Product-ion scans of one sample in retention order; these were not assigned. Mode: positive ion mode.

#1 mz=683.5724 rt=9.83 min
mz <- c(224.942, 232.883, 256.965, 273.088, 283.196, 362.931, 410.932, 420.873, 432.182, 435.219, 436.166, 447.143, 494.559, 594.814, 613.328, 641.028, 663.605, 681.293)
relInt <- c(81, 88, 90, 79, 85, 71, 69, 71, 90, 85, 87, 85, 73, 69, 73, 71, 100, 67)

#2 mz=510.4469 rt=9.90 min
mz <- c(170.202, 172.110, 226.958, 271.149, 306.904, 331.173, 374.876, 394.226, 412.810, 423.204, 471.789, 499.364, 500.868, 507.256, 507.325, 507.793, 508.333, 508.574)
relInt <- c(9, 8, 12, 12, 9, 10, 10, 10, 11, 9, 15, 9, 13, 20, 23, 26, 16, 100)

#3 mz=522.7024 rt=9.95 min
mz <- c(177.105, 184.882, 260.907, 270.317, 272.323, 320.863, 321.875, 324.866, 379.100, 409.864, 423.195, 457.331, 480.530, 482.318, 515.924, 519.423, 520.325, 521.193)
relInt <- c(35, 73, 51, 47, 38, 100, 44, 36, 35, 37, 39, 34, 79, 43, 42, 36, 48, 38)

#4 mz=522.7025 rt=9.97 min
mz <- c(171.138, 213.010, 225.136, 243.176, 258.285, 270.311, 320.862, 320.909, 332.819, 338.129, 467.795, 475.200, 480.510, 481.545, 485.791, 488.330, 519.353, 521.198)
relInt <- c(62, 52, 65, 66, 66, 90, 80, 55, 68, 55, 56, 62, 100, 59, 70, 62, 70, 65)

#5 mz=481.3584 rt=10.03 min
mz <- c(171.010, 197.066, 229.281, 243.940, 251.080, 256.261, 256.283, 258.285, 373.204, 391.193, 441.300, 442.292, 478.258, 479.247, 479.377)
relInt <- c(83, 68, 79, 74, 100, 77, 94, 85, 66, 74, 77, 45, 83, 75, 74)

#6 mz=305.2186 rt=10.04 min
mz <- c(218.866, 227.120, 274.139, 280.867, 288.227, 303.108, 303.145, 303.182)
relInt <- c(47, 49, 44, 36, 57, 100, 74, 37)

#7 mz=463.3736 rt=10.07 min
mz <- c(109.101, 128.150, 158.966, 226.946, 242.286, 275.167, 297.125, 326.860, 337.225, 375.822, 384.219, 384.266, 393.205, 416.850, 420.787, 438.250, 461.190, 461.293)
relInt <- c(61, 65, 67, 65, 65, 56, 61, 67, 73, 86, 58, 73, 100, 61, 65, 65, 77, 61)

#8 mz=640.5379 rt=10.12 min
mz <- c(108.081, 129.983, 165.016, 226.952, 227.954, 243.110, 284.258, 287.144, 294.939, 306.887, 312.298, 466.543, 503.195, 560.858, 566.816, 570.316, 637.378, 637.435)
relInt <- c(57, 55, 85, 70, 51, 62, 61, 65, 62, 54, 55, 65, 62, 63, 59, 100, 73, 59)

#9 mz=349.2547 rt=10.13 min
mz <- c(142.127, 201.069, 231.119, 237.993, 265.960, 273.094, 294.732, 310.314, 318.180, 335.142, 347.133, 347.164, 347.270, 349.259)
relInt <- c(30, 41, 32, 37, 30, 34, 32, 32, 46, 33, 39, 100, 30, 33)

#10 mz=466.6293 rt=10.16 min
mz <- c(136.062, 158.961, 181.123, 214.210, 214.250, 226.949, 242.281, 265.965, 270.310, 313.308, 341.120, 379.235, 438.909, 448.313, 463.462, 463.774, 464.282, 464.372)
relInt <- c(24, 27, 21, 30, 34, 40, 22, 66, 23, 23, 21, 23, 22, 38, 28, 100, 35, 23)

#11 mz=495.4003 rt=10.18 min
mz <- c(158.961, 226.950, 226.988, 270.316, 270.978, 272.247, 283.172, 288.921, 294.934, 362.924, 430.919, 438.076, 491.053, 492.552, 493.225, 493.307, 493.353, 493.549)
relInt <- c(28, 100, 18, 19, 19, 16, 18, 21, 29, 36, 38, 17, 21, 34, 17, 19, 16, 26)

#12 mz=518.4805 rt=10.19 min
mz <- c(166.086, 184.889, 227.201, 243.943, 249.068, 253.887, 282.092, 301.213, 305.130, 306.123, 361.192, 413.258, 417.250, 441.291, 451.373, 473.316, 474.322, 503.316)
relInt <- c(13, 12, 14, 14, 19, 13, 12, 13, 36, 13, 34, 19, 43, 12, 14, 100, 27, 13)

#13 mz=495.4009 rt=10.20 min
mz <- c(108.079, 158.965, 226.951, 242.288, 270.313, 276.949, 280.001, 293.027, 318.799, 362.924, 363.201, 392.785, 413.255, 414.080, 475.322, 492.314, 492.551, 493.558)
relInt <- c(31, 24, 100, 26, 41, 31, 37, 28, 26, 41, 24, 28, 27, 27, 32, 32, 57, 40)

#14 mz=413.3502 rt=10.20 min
mz <- c(109.101, 127.109, 190.019, 209.042, 245.063, 267.267, 301.151, 301.196, 316.196, 327.191, 345.893, 410.472, 411.229, 411.335, 411.473)
relInt <- c(55, 27, 23, 19, 23, 20, 19, 22, 24, 27, 23, 100, 30, 21, 36)

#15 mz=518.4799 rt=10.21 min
mz <- c(129.983, 226.955, 249.064, 270.314, 305.128, 309.139, 318.884, 361.190, 417.259, 451.373, 452.379, 455.101, 465.822, 473.320, 474.108, 474.318, 480.515, 485.290)
relInt <- c(21, 23, 34, 31, 33, 31, 22, 87, 46, 47, 23, 27, 29, 100, 23, 64, 23, 24)

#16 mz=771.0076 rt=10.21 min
mz <- c(158.967, 172.131, 181.912, 226.949, 362.920, 382.027, 430.913, 439.226, 469.940, 498.899, 499.906, 566.883, 586.897, 602.507, 701.403, 702.887, 722.661, 769.480)
relInt <- c(19, 21, 18, 100, 24, 20, 31, 23, 21, 87, 32, 21, 18, 20, 19, 18, 18, 27)

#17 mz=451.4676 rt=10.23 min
mz <- c(184.889, 218.919, 227.201, 275.791, 327.195, 351.205, 374.142, 382.836, 393.231, 399.911, 409.280, 410.126, 413.264, 414.268, 420.200, 448.377, 449.220, 449.304)
relInt <- c(16, 13, 15, 15, 17, 12, 12, 29, 17, 13, 13, 12, 100, 42, 13, 13, 14, 17)

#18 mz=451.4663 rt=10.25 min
mz <- c(189.013, 226.245, 226.952, 265.967, 313.094, 315.168, 370.655, 371.169, 385.250, 413.265, 414.270, 433.490, 448.267, 448.781, 449.190, 449.229, 449.276, 449.325)
relInt <- c(62, 52, 45, 48, 57, 49, 51, 61, 62, 91, 51, 56, 53, 56, 62, 78, 69, 100)

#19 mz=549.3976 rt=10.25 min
mz <- c(142.940, 158.972, 209.078, 253.146, 312.330, 345.919, 406.214, 417.744, 419.364, 420.225, 435.258, 449.266, 462.238, 481.255, 503.254, 508.547, 521.283, 522.304)
relInt <- c(48, 48, 41, 44, 43, 41, 46, 42, 44, 75, 100, 58, 52, 77, 42, 48, 93, 53)

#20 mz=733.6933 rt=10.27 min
mz <- c(139.068, 226.948, 228.950, 252.912, 265.959, 294.937, 344.418, 352.907, 391.284, 428.307, 431.917, 450.967, 451.381, 464.208, 466.531, 525.837, 730.442, 731.468)
relInt <- c(64, 100, 43, 48, 54, 47, 48, 53, 44, 47, 48, 43, 46, 53, 52, 44, 51, 63)

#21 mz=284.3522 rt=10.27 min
mz <- c(144.132, 200.001, 201.041, 201.964, 214.968, 221.221, 228.955, 247.173, 250.210, 269.304)
relInt <- c(86, 100, 86, 71, 77, 93, 79, 66, 73, 63)

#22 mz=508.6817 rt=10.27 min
mz <- c(172.146, 226.949, 234.998, 236.979, 256.258, 256.283, 284.294, 305.177, 306.894, 310.837, 334.807, 336.926, 369.262, 381.797, 417.736, 438.230, 505.310, 506.530)
relInt <- c(52, 70, 64, 46, 100, 57, 65, 51, 73, 56, 48, 60, 46, 62, 67, 50, 56, 49)

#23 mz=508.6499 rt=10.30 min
mz <- c(158.967, 185.084, 203.063, 256.260, 270.307, 271.332, 282.306, 284.325, 381.191, 407.218, 414.765, 424.175, 438.247, 439.143, 441.301, 449.798, 461.208, 489.803)
relInt <- c(53, 42, 46, 77, 48, 49, 50, 43, 46, 57, 43, 44, 53, 47, 100, 44, 51, 63)

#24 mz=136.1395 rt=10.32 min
mz <- c(61.937, 92.015, 105.080, 105.953, 106.066, 107.071, 108.079, 120.080, 121.088, 122.079, 134.097)
relInt <- c(23, 23, 18, 19, 16, 40, 16, 18, 100, 20, 34)

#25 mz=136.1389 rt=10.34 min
mz <- c(96.026, 106.067, 107.074, 120.085, 121.031, 121.088, 131.118, 133.092, 134.065, 134.099)
relInt <- c(40, 75, 100, 31, 34, 90, 45, 37, 36, 30)

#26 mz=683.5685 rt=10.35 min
mz <- c(158.968, 162.941, 216.932, 226.950, 287.695, 331.109, 345.018, 362.930, 379.924, 430.102, 463.281, 481.892, 613.344, 615.334, 625.748, 639.405, 661.576, 681.340)
relInt <- c(76, 62, 55, 100, 80, 58, 56, 75, 77, 59, 63, 56, 72, 62, 68, 56, 58, 56)

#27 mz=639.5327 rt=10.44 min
mz <- c(155.071, 226.950, 236.113, 242.917, 264.205, 283.269, 294.939, 299.087, 359.872, 362.915, 423.261, 500.250, 506.182, 566.397, 569.315, 608.379, 617.413, 637.279)
relInt <- c(20, 100, 23, 22, 22, 24, 22, 22, 21, 23, 24, 25, 20, 24, 78, 21, 24, 20)

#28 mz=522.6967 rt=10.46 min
mz <- c(108.084, 184.887, 188.101, 221.144, 226.958, 228.237, 252.873, 270.315, 284.265, 292.068, 320.867, 323.087, 357.145, 372.905, 437.237, 480.514, 511.336, 520.578)
relInt <- c(37, 63, 45, 35, 68, 41, 62, 70, 37, 40, 38, 55, 36, 41, 35, 100, 59, 77)

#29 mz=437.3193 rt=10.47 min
mz <- c(184.885, 252.872, 281.111, 298.348, 305.115, 320.858, 351.154, 357.137, 369.202, 379.892, 395.224, 399.252, 404.741, 415.111, 418.332, 434.267, 435.208)
relInt <- c(97, 80, 87, 88, 63, 100, 78, 82, 60, 63, 57, 68, 77, 58, 73, 65, 75)

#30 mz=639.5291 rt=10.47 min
mz <- c(175.095, 215.091, 216.924, 226.953, 227.951, 252.877, 277.218, 333.953, 337.245, 362.923, 377.843, 430.920, 436.862, 501.102, 553.881, 569.311, 637.253, 637.411)
relInt <- c(47, 44, 44, 100, 48, 61, 51, 54, 46, 84, 67, 65, 42, 42, 43, 63, 42, 50)

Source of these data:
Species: Cyanobacteria
Mass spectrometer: maXis
Preparation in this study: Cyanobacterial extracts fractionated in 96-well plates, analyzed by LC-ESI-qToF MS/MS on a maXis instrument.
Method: LC-ESI-qToF MS/MS, maXis
Project: Cyanobacteria
Accession: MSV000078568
